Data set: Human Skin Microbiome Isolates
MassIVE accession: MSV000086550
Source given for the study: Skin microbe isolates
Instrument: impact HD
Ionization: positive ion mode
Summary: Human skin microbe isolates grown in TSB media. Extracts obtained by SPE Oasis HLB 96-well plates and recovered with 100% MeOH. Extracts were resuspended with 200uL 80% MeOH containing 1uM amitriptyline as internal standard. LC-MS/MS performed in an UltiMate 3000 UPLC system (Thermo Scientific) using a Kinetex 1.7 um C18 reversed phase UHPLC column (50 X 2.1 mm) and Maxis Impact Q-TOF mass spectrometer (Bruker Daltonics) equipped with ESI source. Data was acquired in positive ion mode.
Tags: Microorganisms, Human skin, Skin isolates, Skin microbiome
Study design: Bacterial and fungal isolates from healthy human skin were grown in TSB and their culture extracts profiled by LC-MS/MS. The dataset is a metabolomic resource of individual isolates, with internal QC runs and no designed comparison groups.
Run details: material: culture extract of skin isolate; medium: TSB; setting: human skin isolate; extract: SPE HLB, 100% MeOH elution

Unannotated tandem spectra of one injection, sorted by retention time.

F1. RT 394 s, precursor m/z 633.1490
223.046[0.17], 224.047[0.11], 225.028[0.09], 226.027[0.05], 266.987[0.05], 268.978[0.05], 283.034[0.04], 284.996[0.11], 285.995[0.06], 286.992[0.12], 299.049[0.20], 300.051[0.14], 301.046[0.15], 302.048[0.05], 343.001[0.05], 355.059[0.22], 356.058[0.18], 357.058[0.37], 358.059[0.14], 359.019[0.07], 361.017[0.09], 633.150[1.00].

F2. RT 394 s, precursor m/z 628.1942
73.011[0.09], 167.034[0.11], 223.045[0.66], 224.047[0.12], 225.024[0.41], 226.027[0.09], 266.986[0.24], 281.037[0.16], 284.995[0.66], 285.997[0.12], 299.049[0.69], 300.050[0.18], 301.051[0.09], 341.010[0.12], 355.060[1.00], 356.061[0.45], 357.059[0.29], 359.018[0.34], 360.016[0.10], 371.093[0.17], 429.084[0.11], 625.038[0.09].

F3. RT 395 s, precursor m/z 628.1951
73.011[0.08], 149.019[0.07], 167.032[0.11], 223.046[0.71], 224.046[0.09], 225.025[0.36], 266.984[0.16], 281.037[0.09], 282.037[0.08], 284.997[0.45], 286.001[0.08], 299.051[0.55], 300.051[0.13], 303.010[0.08], 355.060[1.00], 356.061[0.45], 357.057[0.26], 359.020[0.29], 360.019[0.14], 371.091[0.21], 373.080[0.08], 625.031[0.15].

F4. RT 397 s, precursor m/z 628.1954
73.011[0.14], 149.022[0.10], 167.030[0.12], 223.044[0.48], 225.026[0.33], 266.986[0.11], 269.231[0.09], 281.034[0.10], 283.248[0.18], 284.995[0.52], 285.997[0.12], 286.995[0.14], 299.047[0.49], 300.047[0.11], 355.061[1.00], 356.060[0.33], 357.057[0.22], 359.015[0.26], 360.020[0.09], 371.090[0.15], 372.092[0.11], 625.042[0.21].

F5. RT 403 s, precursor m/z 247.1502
70.031[0.03], 83.028[0.04], 98.028[0.05], 107.030[0.11], 120.051[0.14], 121.055[0.03], 124.059[1.00], 125.061[0.05], 148.062[0.34], 153.039[0.04], 154.049[0.14], 165.090[0.12].

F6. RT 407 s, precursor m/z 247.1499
107.029[0.08], 120.051[0.11], 124.058[1.00], 148.061[0.21], 154.049[0.12], 165.090[0.09], 189.095[0.04].

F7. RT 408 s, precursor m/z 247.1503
70.030[0.03], 107.030[0.10], 120.053[0.08], 124.058[1.00], 125.062[0.04], 148.061[0.27], 154.049[0.12], 165.087[0.05].

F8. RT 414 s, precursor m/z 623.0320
269.923[0.05], 287.933[0.05], 289.929[0.09], 291.925[0.05], 329.947[0.05], 331.942[0.14], 333.939[0.04], 351.951[0.11], 353.946[0.06], 373.954[0.05], 393.962[0.24], 395.959[0.05], 413.970[0.16], 415.966[0.16], 455.982[0.23], 457.977[0.07], 475.989[0.24], 477.985[0.43], 540.004[1.00], 541.005[0.09], 558.015[0.31], 623.031[0.75].

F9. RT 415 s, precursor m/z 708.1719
194.982[0.19], 223.045[0.09], 224.046[0.06], 225.041[0.08], 286.992[0.11], 299.049[0.06], 300.050[0.12], 301.046[0.07], 327.276[0.06], 355.054[0.10], 356.057[0.07], 357.059[0.12], 358.064[0.11], 361.022[0.10], 373.091[0.10], 495.261[0.13], 496.261[0.09], 537.488[0.16], 551.326[0.16], 607.393[0.11], 663.459[0.11], 708.171[1.00].

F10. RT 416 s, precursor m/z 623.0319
269.922[0.05], 287.932[0.05], 289.930[0.07], 291.925[0.04], 309.939[0.04], 311.935[0.04], 331.943[0.13], 333.938[0.04], 351.950[0.10], 353.947[0.04], 373.955[0.05], 393.963[0.24], 413.970[0.18], 415.966[0.14], 455.983[0.21], 457.979[0.07], 475.989[0.24], 477.985[0.38], 540.003[1.00], 541.004[0.09], 558.015[0.32], 623.032[0.78].

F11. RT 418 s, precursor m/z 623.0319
269.922[0.05], 287.934[0.05], 289.928[0.08], 290.915[0.05], 291.925[0.04], 329.949[0.04], 331.943[0.15], 333.938[0.05], 351.951[0.11], 353.947[0.05], 373.956[0.05], 393.963[0.24], 413.970[0.14], 415.965[0.14], 455.981[0.20], 457.978[0.06], 475.988[0.26], 477.985[0.39], 540.004[1.00], 541.007[0.10], 558.016[0.32], 623.032[0.80].

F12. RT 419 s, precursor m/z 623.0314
125.963[0.04], 269.923[0.05], 289.929[0.08], 290.915[0.05], 291.926[0.04], 329.947[0.04], 331.943[0.13], 351.950[0.09], 353.945[0.05], 373.955[0.04], 393.963[0.26], 395.959[0.05], 413.970[0.16], 415.965[0.15], 455.983[0.20], 457.977[0.07], 475.989[0.24], 477.986[0.40], 540.004[1.00], 541.007[0.09], 558.016[0.33], 623.031[0.75].

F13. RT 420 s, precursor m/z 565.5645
281.281[0.13], 282.266[0.93], 283.268[0.30], 284.279[0.04], 293.194[0.04], 299.295[0.19], 300.295[0.07], 309.312[0.12], 310.299[1.00], 311.301[0.26], 312.305[0.07], 327.325[0.22], 328.329[0.09], 563.425[0.14], 565.565[0.03].

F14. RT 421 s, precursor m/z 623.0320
269.922[0.05], 274.918[0.04], 287.935[0.05], 289.930[0.08], 290.914[0.05], 329.946[0.05], 331.942[0.14], 333.939[0.04], 351.950[0.08], 353.945[0.06], 373.956[0.05], 393.963[0.26], 413.970[0.16], 415.965[0.14], 455.982[0.22], 457.978[0.07], 475.989[0.24], 477.985[0.41], 540.004[1.00], 541.006[0.09], 558.014[0.36], 623.030[0.78].

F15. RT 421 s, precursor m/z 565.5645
281.280[0.22], 282.265[1.00], 283.269[0.25], 284.276[0.04], 299.292[0.17], 300.295[0.05], 309.314[0.17], 310.299[0.99], 311.302[0.26], 312.309[0.06], 327.323[0.20], 328.329[0.04], 563.423[0.05], 565.557[0.04].

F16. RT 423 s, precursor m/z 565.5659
281.282[0.16], 282.265[1.00], 283.268[0.20], 284.280[0.06], 299.294[0.23], 309.315[0.12], 310.298[0.94], 311.301[0.22], 327.326[0.20], 328.328[0.05], 563.430[0.06].

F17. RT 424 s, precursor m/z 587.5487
181.063[0.02], 475.988[0.02], 558.012[0.15], 585.435[0.07], 587.547[1.00].

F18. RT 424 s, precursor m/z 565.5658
281.282[0.15], 282.265[1.00], 283.268[0.21], 284.273[0.04], 299.292[0.15], 309.314[0.17], 310.299[0.89], 311.303[0.25], 312.304[0.04], 327.324[0.17], 328.326[0.03].

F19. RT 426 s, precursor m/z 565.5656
281.281[0.20], 282.266[1.00], 283.269[0.19], 299.292[0.17], 300.296[0.05], 309.314[0.18], 310.298[0.91], 311.302[0.28], 327.325[0.16], 328.326[0.04], 563.432[0.05], 565.562[0.04].

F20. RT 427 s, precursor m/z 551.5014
95.054[0.26], 97.069[0.31], 109.073[0.51], 221.102[0.35], 223.043[0.24], 229.137[1.00], 282.268[0.85], 283.252[0.45], 284.999[0.27], 296.251[0.42], 326.198[0.24].

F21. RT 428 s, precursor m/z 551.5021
95.053[0.40], 111.087[0.45], 121.073[0.49], 123.090[0.41], 184.869[0.47], 211.125[0.41], 229.139[1.00], 282.265[0.38], 283.252[0.51], 296.250[0.47], 298.265[0.43], 299.246[0.68], 311.278[0.38], 326.193[0.57], 549.366[0.39], 551.500[0.87].

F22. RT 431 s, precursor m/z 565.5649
281.280[0.16], 282.265[0.97], 283.269[0.22], 299.293[0.17], 300.297[0.03], 309.314[0.15], 310.298[1.00], 311.302[0.24], 327.325[0.17], 328.327[0.04].

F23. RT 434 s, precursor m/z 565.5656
281.282[0.18], 282.265[0.99], 283.269[0.25], 299.292[0.17], 300.296[0.05], 309.313[0.14], 310.298[1.00], 311.302[0.22], 327.325[0.16], 328.330[0.05].

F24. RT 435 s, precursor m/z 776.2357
149.019[0.09], 167.031[0.13], 223.046[0.37], 225.024[0.17], 281.038[0.12], 284.996[0.33], 297.070[0.09], 299.049[0.66], 300.050[0.12], 301.047[0.11], 341.007[0.14], 355.059[1.00], 356.061[0.39], 357.058[0.22], 359.018[0.55], 360.021[0.15], 361.017[0.09], 371.091[0.26], 372.092[0.18], 373.075[0.10], 429.080[0.18], 430.084[0.10].

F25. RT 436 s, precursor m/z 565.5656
281.281[0.17], 282.265[1.00], 283.269[0.24], 299.293[0.18], 300.297[0.03], 309.314[0.17], 310.298[0.99], 311.302[0.22], 312.306[0.03], 327.325[0.16], 328.330[0.04], 565.566[0.05].

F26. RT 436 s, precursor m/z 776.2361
167.032[0.09], 223.046[0.30], 225.024[0.09], 266.984[0.07], 281.036[0.11], 284.996[0.28], 297.068[0.08], 299.049[0.47], 300.049[0.14], 301.050[0.11], 341.007[0.13], 355.061[1.00], 356.061[0.39], 357.058[0.20], 359.020[0.37], 360.021[0.12], 371.092[0.23], 372.092[0.10], 373.088[0.07], 429.082[0.18], 430.083[0.08], 431.084[0.07].

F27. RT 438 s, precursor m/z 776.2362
73.011[0.09], 149.019[0.10], 223.045[0.27], 224.046[0.09], 225.026[0.08], 281.037[0.11], 284.996[0.29], 285.994[0.09], 297.069[0.08], 299.049[0.58], 300.050[0.13], 301.049[0.13], 341.009[0.09], 355.059[1.00], 356.061[0.34], 357.059[0.25], 359.018[0.52], 360.019[0.16], 361.016[0.13], 371.091[0.26], 372.094[0.10], 429.083[0.19].

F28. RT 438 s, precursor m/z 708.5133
194.982[0.04], 357.050[0.04], 439.200[0.22], 495.261[0.83], 496.267[0.33], 497.266[0.03], 537.486[0.09], 551.327[0.85], 552.330[0.33], 553.329[0.07], 607.391[1.00], 608.394[0.22], 663.457[0.60], 664.457[0.20], 665.464[0.06], 705.385[0.04], 706.477[0.04].

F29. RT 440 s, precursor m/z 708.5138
137.105[0.06], 194.981[0.13], 196.990[0.06], 299.053[0.05], 439.196[0.14], 440.201[0.11], 495.260[0.99], 496.268[0.39], 497.263[0.05], 537.487[0.11], 551.324[1.00], 552.332[0.36], 553.336[0.10], 607.389[0.91], 608.392[0.31], 609.414[0.06], 663.455[0.65], 664.458[0.35], 665.477[0.06].

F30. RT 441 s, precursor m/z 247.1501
83.026[0.05], 98.029[0.04], 107.031[0.09], 120.052[0.11], 124.059[1.00], 125.062[0.05], 148.061[0.27], 149.062[0.03], 154.049[0.16], 165.091[0.10].

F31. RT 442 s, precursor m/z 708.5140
194.986[0.06], 269.232[0.08], 283.252[0.06], 284.252[0.06], 299.244[0.06], 311.290[0.06], 439.198[0.18], 495.262[0.85], 496.265[0.43], 497.276[0.07], 537.495[0.06], 538.484[0.10], 551.326[0.90], 552.327[0.49], 607.390[1.00], 608.395[0.42], 663.453[0.57], 664.457[0.36], 665.459[0.05], 705.516[0.06].

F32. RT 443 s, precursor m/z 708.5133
194.983[0.11], 269.224[0.05], 283.245[0.07], 297.266[0.08], 299.246[0.07], 301.042[0.05], 311.287[0.07], 439.197[0.20], 440.198[0.10], 495.264[0.96], 496.263[0.35], 497.270[0.10], 537.478[0.09], 551.328[0.76], 552.327[0.42], 553.354[0.06], 607.391[1.00], 608.391[0.37], 609.387[0.05], 663.453[0.76], 664.460[0.45], 706.507[0.06].

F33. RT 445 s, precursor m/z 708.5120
194.983[0.13], 269.239[0.06], 283.251[0.05], 299.245[0.08], 355.062[0.07], 383.128[0.05], 439.199[0.17], 440.201[0.07], 495.262[1.00], 496.264[0.39], 497.265[0.12], 537.480[0.11], 551.326[0.96], 552.333[0.33], 553.332[0.08], 607.388[0.88], 608.396[0.47], 609.400[0.14], 663.452[0.70], 664.453[0.35], 665.462[0.06], 705.480[0.05].

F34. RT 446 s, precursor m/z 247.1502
83.026[0.05], 98.030[0.03], 107.029[0.07], 120.051[0.11], 124.059[1.00], 125.060[0.07], 148.061[0.34], 154.048[0.09], 165.089[0.07].

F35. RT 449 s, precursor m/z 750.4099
194.981[0.03], 709.383[1.00], 710.382[0.54], 711.382[0.62], 712.384[0.27], 713.385[0.05].

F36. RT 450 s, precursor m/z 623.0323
287.935[0.04], 289.929[0.07], 290.914[0.05], 291.925[0.05], 311.936[0.04], 331.944[0.15], 333.939[0.04], 351.950[0.10], 353.946[0.05], 373.956[0.05], 393.963[0.25], 395.959[0.05], 413.970[0.13], 415.966[0.15], 455.982[0.23], 457.979[0.07], 475.990[0.23], 477.985[0.35], 540.003[1.00], 541.007[0.09], 558.014[0.32], 623.031[0.82].

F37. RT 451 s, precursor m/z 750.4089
194.980[0.04], 693.342[0.04], 709.383[1.00], 710.384[0.60], 711.383[0.53], 712.386[0.21].

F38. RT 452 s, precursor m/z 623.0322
125.963[0.05], 269.923[0.05], 289.931[0.07], 290.915[0.05], 291.926[0.04], 311.934[0.04], 331.942[0.13], 351.950[0.09], 352.935[0.05], 373.955[0.04], 393.963[0.22], 395.959[0.04], 413.970[0.16], 415.966[0.13], 455.983[0.19], 457.976[0.06], 475.989[0.22], 477.985[0.39], 540.004[1.00], 541.006[0.10], 558.015[0.30], 623.032[0.84].

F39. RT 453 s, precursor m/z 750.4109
693.345[0.03], 709.382[1.00], 710.384[0.50], 711.382[0.55], 712.384[0.19].

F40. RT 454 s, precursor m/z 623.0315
269.922[0.04], 287.934[0.04], 289.930[0.08], 290.914[0.04], 291.924[0.04], 329.946[0.04], 331.943[0.12], 333.937[0.05], 351.950[0.09], 353.946[0.05], 373.955[0.04], 393.963[0.26], 413.969[0.16], 415.965[0.14], 455.982[0.22], 457.978[0.06], 475.988[0.24], 477.985[0.39], 540.004[1.00], 541.007[0.09], 558.015[0.33], 623.032[0.75].

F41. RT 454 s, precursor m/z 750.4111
709.382[1.00], 710.387[0.51], 711.382[0.56], 712.384[0.23].

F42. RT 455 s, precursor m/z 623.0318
287.934[0.05], 289.932[0.08], 290.913[0.04], 311.936[0.04], 329.947[0.05], 331.943[0.13], 333.938[0.04], 351.949[0.09], 353.945[0.05], 393.963[0.23], 395.958[0.04], 413.970[0.14], 415.966[0.14], 455.982[0.22], 457.978[0.06], 475.989[0.23], 477.985[0.38], 478.985[0.04], 540.003[1.00], 541.005[0.09], 558.015[0.34], 623.031[0.80].

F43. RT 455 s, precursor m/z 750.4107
693.349[0.04], 709.382[1.00], 710.385[0.59], 711.382[0.60], 712.386[0.22], 713.385[0.05].

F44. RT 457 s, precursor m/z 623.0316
287.934[0.05], 289.930[0.07], 290.914[0.05], 329.948[0.05], 331.943[0.12], 333.937[0.04], 349.954[0.04], 351.949[0.10], 353.946[0.05], 373.957[0.04], 393.964[0.27], 395.957[0.05], 413.971[0.15], 415.965[0.15], 455.982[0.22], 457.979[0.06], 475.990[0.25], 477.985[0.39], 540.004[1.00], 541.005[0.10], 558.015[0.33], 623.032[0.77].

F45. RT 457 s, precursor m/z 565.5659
281.279[0.13], 282.265[1.00], 283.267[0.24], 284.274[0.05], 299.245[0.04], 299.292[0.16], 300.293[0.04], 309.312[0.10], 310.299[0.85], 311.301[0.26], 312.308[0.03], 327.324[0.19], 565.560[0.04].

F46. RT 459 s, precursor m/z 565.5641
190.878[0.06], 237.093[0.03], 281.281[0.18], 282.266[1.00], 283.267[0.26], 299.295[0.20], 309.313[0.19], 310.299[0.93], 311.303[0.22], 312.306[0.03], 327.282[0.04], 327.325[0.11], 563.390[0.03], 565.571[0.05].

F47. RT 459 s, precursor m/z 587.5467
237.089[0.03], 335.170[0.06], 558.018[0.21], 559.015[0.03], 585.468[0.03], 586.045[0.07], 587.546[1.00].

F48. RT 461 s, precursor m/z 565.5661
190.879[0.05], 233.105[0.06], 281.283[0.12], 282.265[1.00], 283.270[0.16], 284.281[0.04], 299.295[0.06], 309.314[0.13], 310.298[1.00], 311.301[0.21], 312.301[0.07], 327.323[0.14], 328.337[0.04], 562.530[0.04].

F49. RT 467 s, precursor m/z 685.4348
211.128[0.04], 283.247[0.04], 297.266[0.05], 311.285[0.15], 312.292[0.04], 398.356[0.08], 401.120[0.03], 457.187[0.09], 458.181[0.05], 513.255[0.48], 514.260[0.13], 521.411[0.05], 547.430[0.04], 569.318[0.19], 570.310[0.05], 625.380[0.06], 647.363[0.40], 648.366[0.10], 682.642[0.05], 683.422[0.06], 683.643[0.04], 685.437[1.00].

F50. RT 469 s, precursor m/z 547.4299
97.068[0.32], 195.046[0.32], 298.340[0.32], 545.352[0.34], 545.401[0.53], 547.431[1.00].

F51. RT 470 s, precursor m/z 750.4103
709.383[1.00], 710.386[0.48], 711.381[0.64], 712.386[0.20], 713.389[0.04].

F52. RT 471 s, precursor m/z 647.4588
133.072[0.01], 147.091[0.08], 189.143[0.03], 235.034[0.02], 291.102[0.07], 292.106[0.02], 329.157[0.01], 347.166[0.17], 348.170[0.03], 385.224[0.03], 386.225[0.01], 403.233[0.03], 404.237[0.01], 441.286[0.18], 442.289[0.06], 443.295[0.01], 591.398[0.04], 592.402[0.03], 608.422[0.02], 609.423[0.01], 645.493[0.01], 647.460[1.00].

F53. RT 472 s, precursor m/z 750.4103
693.354[0.03], 709.383[1.00], 710.386[0.49], 711.382[0.54], 712.383[0.23], 713.386[0.04].

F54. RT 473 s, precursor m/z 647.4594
133.076[0.01], 147.091[0.08], 148.095[0.01], 189.142[0.03], 190.145[0.01], 235.035[0.03], 291.101[0.10], 292.104[0.01], 329.157[0.01], 347.168[0.20], 348.171[0.05], 385.221[0.03], 403.233[0.03], 423.202[0.01], 441.287[0.20], 442.290[0.08], 479.270[0.02], 591.395[0.02], 592.403[0.01], 608.418[0.05], 609.421[0.02], 647.460[1.00].

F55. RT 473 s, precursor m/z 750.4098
709.382[1.00], 710.386[0.47], 711.383[0.55], 712.385[0.22], 713.389[0.04].

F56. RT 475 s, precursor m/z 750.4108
709.382[1.00], 710.386[0.56], 711.383[0.54], 712.383[0.21], 713.387[0.04].

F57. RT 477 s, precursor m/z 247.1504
83.028[0.04], 107.030[0.06], 120.053[0.05], 124.059[1.00], 125.062[0.05], 148.060[0.24], 154.048[0.06], 165.089[0.13].

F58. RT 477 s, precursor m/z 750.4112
709.384[1.00], 710.386[0.49], 711.383[0.52], 712.386[0.21], 713.387[0.04].

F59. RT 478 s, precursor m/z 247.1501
83.025[0.05], 107.030[0.10], 120.052[0.09], 124.059[1.00], 125.063[0.09], 148.062[0.21], 149.064[0.04], 165.091[0.09].

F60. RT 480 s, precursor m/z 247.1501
83.026[0.03], 107.029[0.11], 120.052[0.06], 124.058[1.00], 125.061[0.10], 148.060[0.20], 154.048[0.05], 165.089[0.09].

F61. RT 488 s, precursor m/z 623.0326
125.963[0.04], 269.921[0.05], 287.934[0.05], 289.929[0.08], 290.913[0.04], 329.946[0.05], 331.944[0.15], 351.951[0.10], 353.945[0.06], 373.957[0.04], 391.965[0.04], 393.963[0.21], 413.971[0.14], 415.964[0.15], 455.980[0.18], 457.979[0.06], 475.991[0.25], 477.986[0.36], 540.003[1.00], 541.007[0.06], 558.015[0.32], 623.031[0.66].

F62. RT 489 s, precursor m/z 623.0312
269.922[0.04], 289.929[0.07], 290.912[0.06], 291.924[0.04], 331.944[0.12], 333.936[0.04], 351.948[0.07], 353.946[0.06], 373.960[0.04], 393.963[0.25], 395.957[0.04], 413.970[0.16], 415.964[0.12], 455.982[0.21], 457.976[0.08], 475.989[0.25], 477.983[0.33], 478.980[0.04], 540.004[1.00], 541.005[0.09], 558.015[0.31], 623.032[0.75].

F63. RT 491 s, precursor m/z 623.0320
269.924[0.06], 287.935[0.06], 289.929[0.07], 290.912[0.06], 311.935[0.05], 331.943[0.15], 351.949[0.10], 353.948[0.05], 391.968[0.06], 393.962[0.28], 395.960[0.06], 413.970[0.17], 415.964[0.18], 455.984[0.21], 457.979[0.11], 475.988[0.30], 477.985[0.44], 478.985[0.07], 540.004[1.00], 541.005[0.11], 558.015[0.38], 623.032[0.88].
